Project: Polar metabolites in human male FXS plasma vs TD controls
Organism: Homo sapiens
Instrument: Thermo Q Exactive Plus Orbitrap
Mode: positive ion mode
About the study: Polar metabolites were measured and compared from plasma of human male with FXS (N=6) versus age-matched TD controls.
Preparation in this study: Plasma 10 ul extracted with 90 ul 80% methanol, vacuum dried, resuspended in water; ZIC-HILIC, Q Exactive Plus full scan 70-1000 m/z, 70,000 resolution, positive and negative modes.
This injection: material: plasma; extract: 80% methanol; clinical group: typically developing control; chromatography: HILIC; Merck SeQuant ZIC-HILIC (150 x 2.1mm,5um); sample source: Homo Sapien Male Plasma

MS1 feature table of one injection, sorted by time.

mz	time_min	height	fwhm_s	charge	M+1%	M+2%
138.036	5.96	1.4e5	13	-	-	-
267.112	5.96	1.4e5	34	-	-	-
246.108	5.98	1.6e5	17	-	-	-
121.040	5.98	1.5e5	10	-	-	-
255.133	5.98	1.4e5	10	-	-	-
183.092	5.98	1.3e5	31	-	-	-
293.089	5.98	1.2e5	14	-	-	-
172.144	5.98	6.8e4	27	-	-	-
133.076	6.01	1.8e5	19	-	-	-
136.043	6.01	1.3e5	9	-	-	-
269.128	6.01	1.0e5	14	-	-	-
116.143	6.01	1.0e5	10	-	-	-
278.133	6.01	9.1e4	11	-	-	-
177.138	6.01	8.6e4	9	-	-	-
108.045	6.01	7.2e4	13	-	-	-
277.115	6.03	1.5e5	7	-	-	-
119.092	6.03	1.2e5	6	-	-	-
239.149	6.03	1.1e5	46	-	-	-
114.128	6.03	9.3e4	16	-	-	-
137.107	6.03	8.4e4	31	-	-	-
207.017	6.03	7.5e4	11	-	-	-
383.217	6.03	7.2e4	10	-	-	-
91.095	6.03	5.9e4	9	-	-	-
114.078	6.03	5.2e4	6	-	-	-
138.062	6.05	5.3e5	13	-	-	-
178.086	6.05	4.1e5	14	-	-	-
94.065	6.05	3.8e5	19	-	-	-
280.139	6.05	2.9e5	14	-	-	-
138.066	6.05	2.7e5	13	-	-	-
174.112	6.05	2.6e5	16	-	-	-
160.037	6.05	2.2e5	13	-	-	-
339.373	6.05	1.9e5	70	-	-	-
302.121	6.05	1.4e5	11	-	-	-
93.057	6.05	1.4e5	13	-	-	-
134.118	6.05	1.0e5	41	-	-	-
87.056	6.05	7.2e4	7	-	-	-
130.061	6.08	3.4e5	13	-	-	-
263.123	6.08	3.3e5	23	-	-	-
163.144	6.08	1.1e5	13	-	-	-
381.079	6.08	1.1e5	43	-	-	-
185.165	6.08	7.5e4	11	-	-	-
161.096	6.08	6.4e4	19	-	-	-
133.133	6.08	6.1e4	23	-	-	-
215.081	6.08	5.0e4	11	-	-	-
224.139	6.08	4.9e4	9	-	-	-
129.066	6.10	1.8e5	49	-	-	-
159.149	6.10	1.3e5	49	-	-	-
201.087	6.10	1.0e5	14	-	-	-
148.087	6.10	1.0e5	43	-	-	-
175.086	6.10	8.7e4	31	-	-	-
192.138	6.10	8.2e4	43	-	-	-
168.077	6.10	7.7e4	33	-	-	-
169.133	6.10	7.7e4	41	-	-	-
132.021	6.10	7.4e4	7	-	-	-
103.123	6.10	7.2e4	26	-	-	-
71.061	6.10	6.3e4	13	-	-	-
106.053	6.10	6.1e4	10	-	-	-
149.071	6.12	2.5e5	59	-	-	-
161.128	6.12	2.0e5	24	-	-	-
132.121	6.12	1.2e5	43	-	-	-
200.128	6.12	9.7e4	14	-	-	-
405.199	6.12	8.9e4	29	-	-	-
97.076	6.15	4.2e5	61	-	-	-
158.129	6.15	3.7e5	58	-	-	-
169.076	6.15	2.9e5	27	-	-	-
113.071	6.15	2.7e5	61	-	-	-
201.123	6.15	2.1e5	78	-	-	-
128.082	6.15	1.8e5	53	-	-	-
244.079	6.15	1.7e5	37	-	-	-
155.118	6.15	1.7e5	59	-	-	-
245.160	6.15	1.5e5	17	-	-	-
107.061	6.15	1.4e5	47	-	-	-
244.049	6.15	1.4e5	14	-	-	-
191.081	6.15	1.3e5	40	-	-	-
184.108	6.15	1.3e5	50	-	-	-
163.086	6.15	1.2e5	36	-	-	-
188.092	6.15	1.0e5	37	-	-	-
135.092	6.15	6.1e4	13	-	-	-
116.118	6.15	6.0e4	21	-	-	-
161.071	6.15	6.0e4	20	-	-	-
242.158	6.15	4.8e4	10	-	-	-
170.117	6.17	2.8e5	19	-	-	-
119.118	6.17	1.4e5	50	-	-	-
173.128	6.17	1.3e5	44	-	-	-
184.144	6.17	1.2e5	34	-	-	-
284.196	6.17	1.2e5	41	-	-	-
179.081	6.17	9.6e4	23	-	-	-
112.095	6.17	7.6e4	29	-	-	-
224.113	6.17	7.0e4	9	-	-	-
103.087	6.17	6.8e4	24	-	-	-
190.050	6.17	6.7e4	30	-	-	-
246.094	6.17	6.5e4	10	-	-	-
142.123	6.17	5.1e4	17	-	-	-
123.085	6.20	4.9e5	53	-	-	-
267.058	6.20	2.8e5	11	-	-	-
204.134	6.20	2.2e5	16	-	-	-
261.144	6.20	1.9e5	20	-	-	-
228.071	6.20	1.1e5	16	-	-	-
200.058	6.20	7.6e4	26	-	-	-
136.076	6.20	7.2e4	10	-	-	-
